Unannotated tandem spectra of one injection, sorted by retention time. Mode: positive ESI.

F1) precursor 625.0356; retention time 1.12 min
331.9515|4
393.9711|3
413.9768|3
415.9702|3
455.9854|3
475.9951|5
477.9908|7
540.0073|16
541.0085|3
558.0207|4
622.0295|100
623.0320|25

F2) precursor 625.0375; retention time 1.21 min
393.9707|4
415.9737|2
455.9887|4
475.9881|3
477.9862|7
540.0049|15
541.0063|3
558.0154|5
622.0287|100
623.0320|27

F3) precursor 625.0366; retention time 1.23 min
393.9688|3
415.9727|2
455.9863|3
475.9924|3
477.9895|5
540.0066|13
541.0088|3
558.0187|5
622.0292|100
623.0311|22

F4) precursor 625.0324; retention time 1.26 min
393.9701|3
415.9686|2
455.9913|3
475.9926|3
477.9883|6
540.0072|14
541.0116|2
558.0170|4
622.0284|100
623.0344|25

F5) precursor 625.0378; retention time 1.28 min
393.9734|3
413.9745|2
455.9873|2
475.9959|4
477.9873|6
540.0060|11
541.0071|3
558.0162|5
622.0278|100
623.0300|25

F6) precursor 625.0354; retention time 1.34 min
393.9693|5
415.9708|2
455.9866|4
475.9934|3
477.9884|6
540.0052|14
541.0089|3
558.0147|4
622.0292|100
623.0318|29

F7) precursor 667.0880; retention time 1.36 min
57.0615|5
166.0696|4
220.0139|5
329.9547|4
454.4546|5
477.9930|5
540.0151|10
557.8773|4
622.0306|100
622.9861|6
623.0348|10

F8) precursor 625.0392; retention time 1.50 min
393.9714|4
413.9772|2
415.9741|3
455.9879|5
475.9920|4
477.9868|8
540.0075|17
541.0082|4
558.0136|6
622.0295|100
623.0335|27

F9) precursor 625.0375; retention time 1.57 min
393.9715|3
413.9798|3
476.0035|2
477.9938|5
540.0047|13
558.0197|3
622.0292|100
623.0332|25

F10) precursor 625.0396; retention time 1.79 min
393.9702|2
415.9736|3
455.9866|3
475.9939|3
477.9940|5
540.0057|13
541.0048|3
558.0176|3
622.0282|100
623.0324|27

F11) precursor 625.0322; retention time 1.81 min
393.9712|3
455.9901|2
475.9919|3
477.9923|5
540.0071|13
541.0079|3
558.0172|4
622.0290|100
623.0349|29

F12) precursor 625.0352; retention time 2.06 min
351.9596|2
393.9690|3
455.9822|3
475.9916|3
477.9902|6
540.0076|14
541.0062|2
558.0173|4
622.0291|100
623.0336|26

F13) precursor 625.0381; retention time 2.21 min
393.9705|5
413.9738|3
455.9897|2
475.9936|3
477.9913|5
540.0079|14
541.0099|3
558.0174|4
622.0292|100
623.0321|26

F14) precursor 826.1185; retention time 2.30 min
147.0638|3
188.0697|49
189.0711|7
205.0955|24
622.0286|100
623.0298|15
624.0409|3

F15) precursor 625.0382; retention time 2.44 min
393.9701|3
455.9904|2
475.9913|4
477.9927|5
540.0079|13
558.0150|5
622.0292|100
623.0334|25

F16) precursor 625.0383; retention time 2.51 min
331.9555|2
393.9699|4
413.9748|2
415.9693|3
455.9863|3
475.9900|3
477.9891|8
540.0067|17
541.0079|3
558.0157|4
622.0268|100
623.0305|24

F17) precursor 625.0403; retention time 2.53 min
393.9713|3
415.9740|3
455.9865|2
475.9938|3
477.9903|4
540.0056|13
541.0103|3
558.0196|5
622.0291|100
623.0320|28

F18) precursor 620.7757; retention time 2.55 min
204.9706|2
228.9662|2
245.9343|3
247.9323|3
248.9771|4
269.9388|2
287.9566|3
289.9394|6
290.9250|6
291.9359|3
309.9483|3
311.9469|4
331.9529|13
333.9489|3
351.9610|7
353.9532|5
354.9495|3
371.9707|3
393.9705|17
395.9600|5
413.9773|12
415.9731|15
416.9591|4
455.9857|15
457.9725|6
475.9948|18
477.9888|33
478.9426|3
478.9867|5
494.0049|2
519.9987|2
539.9088|2
540.0078|100
541.0072|11
558.0182|35
602.0186|3

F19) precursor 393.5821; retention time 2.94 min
115.0873|5
123.0406|6
136.0602|100
159.0940|6
185.1064|9
199.1114|5
201.0859|6
216.0267|6
221.0296|5
229.0866|11
243.0938|10
244.0876|8
269.1724|6
298.1162|8
312.0609|6
323.1155|6
334.0926|5
341.1209|26
342.1143|5
345.1147|5
359.0982|6
359.1435|13

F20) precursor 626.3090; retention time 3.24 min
136.0592|4
399.7016|4
622.0259|14
622.9528|8
623.0307|100
624.0374|46

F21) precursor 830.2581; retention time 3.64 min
85.0849|5
88.0367|6
102.0558|12
106.0498|9
129.1019|100
130.0514|8
130.1046|10
159.0764|5
183.1459|6
185.0919|10
187.1500|6
199.0755|6
211.1374|6
212.1384|5
213.0894|15
216.1346|5
217.0812|5
222.1286|5
226.1178|38
227.1191|6
240.1339|8
244.1304|15
245.1283|7
258.1419|7
274.1013|6
307.1698|5
308.1564|7
313.1896|7
344.1277|13
373.1720|7
386.1733|8
427.1396|5
585.2417|5
619.3132|8
640.3214|5
777.3988|5

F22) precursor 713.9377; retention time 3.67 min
84.0816|15
102.0536|28
104.0553|11
106.0485|18
116.0728|7
129.1028|100
130.1064|13
152.1451|7
183.1492|21
187.0645|8
199.0669|8
201.0907|9
205.0997|7
209.0878|7
213.0868|24
215.1395|10
216.1360|13
217.0774|12
226.1183|30
227.1010|8
240.1361|28
241.0841|7
241.1370|9
243.1274|9
244.1284|15
255.0940|7
258.1404|11
323.1742|8
356.1499|10
424.2174|8
442.2319|8
451.2304|7
514.2653|9
543.2803|7
585.2471|12
586.2644|10

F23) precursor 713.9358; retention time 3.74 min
84.0821|18
85.0829|8
102.0557|7
106.0487|15
129.1018|100
130.1012|8
181.1356|8
183.1484|20
184.1056|6
185.0901|15
187.0766|7
195.0748|8
201.0847|10
203.1053|7
211.1432|7
213.0890|25
215.1395|9
216.1350|12
217.0802|12
226.1203|30
227.0642|11
240.1321|15
244.1299|18
245.1151|6
258.1118|6
258.1559|8
274.1032|7
326.1799|8
355.1561|8
358.1730|8
387.1746|7
415.1536|6
424.2254|10
442.2262|12
532.2443|6
544.1980|10

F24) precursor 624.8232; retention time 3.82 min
393.9706|4
413.9789|2
455.9851|2
475.9949|3
477.9897|5
540.0069|14
541.0106|2
558.0143|4
622.0305|100
623.0334|20

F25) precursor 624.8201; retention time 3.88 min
393.9685|3
413.9743|2
415.9709|2
455.9883|2
475.9932|3
477.9879|6
540.0075|16
558.0168|4
622.0300|100
623.0326|18

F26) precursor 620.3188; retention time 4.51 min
125.9927|6
269.9430|5
274.9280|3
287.9461|4
289.9448|6
290.9330|4
291.9334|3
329.9587|5
331.9510|11
333.9518|3
351.9555|7
352.9486|3
353.9508|4
354.9439|3
371.9728|4
373.9733|5
391.9759|3
393.9734|16
395.9623|5
411.9861|5
413.9760|16
414.9604|3
415.9735|12
416.9647|3
455.9154|3
455.9861|19
457.9837|5
475.9951|18
476.9835|4
477.9908|39
478.9776|6
540.0060|100
541.0056|11
557.9590|3
558.0171|33
559.0195|4

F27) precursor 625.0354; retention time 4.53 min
393.9697|3
455.9893|3
475.9940|4
477.9869|6
540.0067|14
541.0068|3
558.0166|4
622.0290|100
623.0320|26

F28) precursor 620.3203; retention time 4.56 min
125.9925|5
267.9425|4
269.9367|3
274.9380|3
287.9449|2
289.9390|6
290.9315|4
291.9389|6
309.9540|3
311.9478|3
329.9570|4
331.9521|7
333.9529|3
351.9616|6
353.9549|4
373.9678|5
391.9746|3
393.9707|20
394.9619|3
395.9730|5
411.9781|3
413.9738|10
415.9720|18
416.9606|3
433.9822|3
455.9873|21
457.9839|7
475.9969|17
476.9920|3
477.9918|31
478.9908|4
494.0036|3
538.0108|2
540.0061|100
541.0110|7
558.0180|29

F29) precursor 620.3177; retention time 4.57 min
125.9937|3
204.9703|3
269.9368|5
287.9482|4
289.9434|3
290.0080|3
290.9274|2
291.9384|3
311.9487|3
329.9582|3
331.0098|3
331.9526|9
349.9642|3
350.9424|2
351.9622|5
352.9450|2
353.9494|6
373.9682|5
393.9718|20
395.9636|4
411.9767|3
413.9790|12
414.9676|3
415.9716|13
416.9690|2
455.9885|23
457.9845|6
475.9922|21
477.9924|33
478.9809|3
494.0150|3
496.0116|2
540.0056|100
541.0050|10
558.0206|30
602.0215|4

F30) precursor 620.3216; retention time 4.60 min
125.9903|4
137.0939|4
212.1129|3
248.9825|4
266.1371|4
269.9373|4
287.9472|6
289.9409|11
290.9269|3
291.9396|4
311.9455|4
331.9534|7
333.1458|7
351.9611|6
352.2252|3
352.9400|4
353.9545|5
371.9748|3
373.9652|4
393.9716|21
413.9767|9
414.9697|4
415.9729|23
416.9692|3
435.9799|3
455.2578|9
455.9881|18
456.2612|5
456.9949|3
457.9863|8
475.9957|23
477.9895|47
478.9934|4
540.0072|100
541.0153|10
558.0167|31

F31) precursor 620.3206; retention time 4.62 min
125.9909|4
269.9347|4
274.9328|3
287.9468|4
289.9417|8
290.0081|3
290.9244|3
291.9422|3
329.9575|3
331.9515|9
333.9464|3
349.9724|3
351.9607|6
352.9474|3
353.9529|4
373.9615|4
391.9753|3
393.9709|23
395.9689|4
411.9722|2
413.9764|11
415.9704|18
416.9619|3
455.9893|19
457.9848|5
475.9937|22
476.9836|3
477.9894|41
478.9874|7
494.0037|3
495.9998|2
540.0063|100
541.0104|8
558.0169|33
559.0173|3
602.0253|4

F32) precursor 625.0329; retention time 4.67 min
393.9719|3
413.9756|2
415.9738|2
455.9889|3
475.9958|3
477.9874|7
540.0074|14
541.0148|4
558.0152|4
622.0281|100
623.0325|27

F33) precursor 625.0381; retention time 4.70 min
393.9698|3
415.9719|3
455.9867|2
475.9947|4
477.9885|5
540.0054|15
541.0153|2
558.0210|4
622.0292|100
623.0316|27

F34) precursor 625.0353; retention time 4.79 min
393.9695|2
415.9699|3
455.9885|2
475.9951|4
477.9845|5
540.0054|13
541.0094|3
558.0151|4
622.0281|100
623.0296|24

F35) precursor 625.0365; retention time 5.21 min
289.9431|2
331.9539|3
351.9604|2
393.9715|5
413.9757|3
415.9737|3
455.9864|3
457.9809|2
475.9974|4
477.9877|5
540.0062|16
541.0047|3
558.0188|6
622.0312|100
623.0355|28

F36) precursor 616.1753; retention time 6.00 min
135.0789|2
203.0285|2
311.2504|2
331.9506|2
373.6562|2
437.1879|2
471.1703|2
499.1565|2
513.2679|2
543.1499|3
555.1763|2
557.1617|39
558.1659|16
559.1726|3
614.1846|9
616.1759|100

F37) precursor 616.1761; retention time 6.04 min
498.1546|6
499.1659|2
545.1550|1
555.1716|4
556.1633|2
557.1637|52
558.1693|25
559.1680|3
614.1799|6
616.1762|100

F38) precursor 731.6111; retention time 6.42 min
84.0791|6
86.0973|15
87.0538|6
102.0588|6
110.0664|7
110.0986|6
132.0849|10
136.0770|6
143.0789|5
155.0981|6
159.0882|13
171.0630|5
172.0881|5
184.0440|5
184.0730|100
185.0767|5
196.0797|5
200.1410|5
201.1169|7
212.1259|7
217.0780|8
226.1100|5
262.1102|5
292.2112|5
302.1334|5
310.0984|8
315.1340|5
328.9760|6
351.1247|7
381.2457|5
382.1716|5
392.1340|5
429.1591|5
483.2626|5
564.8588|5
673.9938|7

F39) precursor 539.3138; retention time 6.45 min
86.0973|10
104.1065|100
105.1092|3
146.9819|8
184.0704|10
216.9787|2
240.0629|2
240.0930|3
254.9892|2
337.2791|8
359.2508|2
439.2220|3
455.1912|2
473.1904|6
474.1915|2
483.1807|5
483.2457|71
484.2540|5
502.2643|6
502.3293|14
503.3268|5
520.3484|2

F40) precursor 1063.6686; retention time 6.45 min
104.1062|28
184.0734|22
240.1379|2
483.2430|6
502.3303|4
520.3413|100
521.3434|27
522.3394|4
526.3148|3
534.3440|2
535.3489|2
542.3187|46
543.3239|10
544.3390|99
545.3410|27
546.3456|6
566.3223|2
568.3339|2
623.4328|3
647.4523|3
1061.6659|7
1063.6708|28

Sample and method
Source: Mus musculus
MS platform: maXis
Run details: method: C18 reverse phase, ESI positive, maXis Impact HD; treatment: vehicle gavage; extract: methanol-water (7:3); background: antibiotic treated (ampicillin, vancomycin, neomycin, metronidazole); material: esophagus; health: healthy
Title: Antibiotic Mice All Tissue
Keywords: Antibiotics, Bile Acids, Mice tissue
Accession: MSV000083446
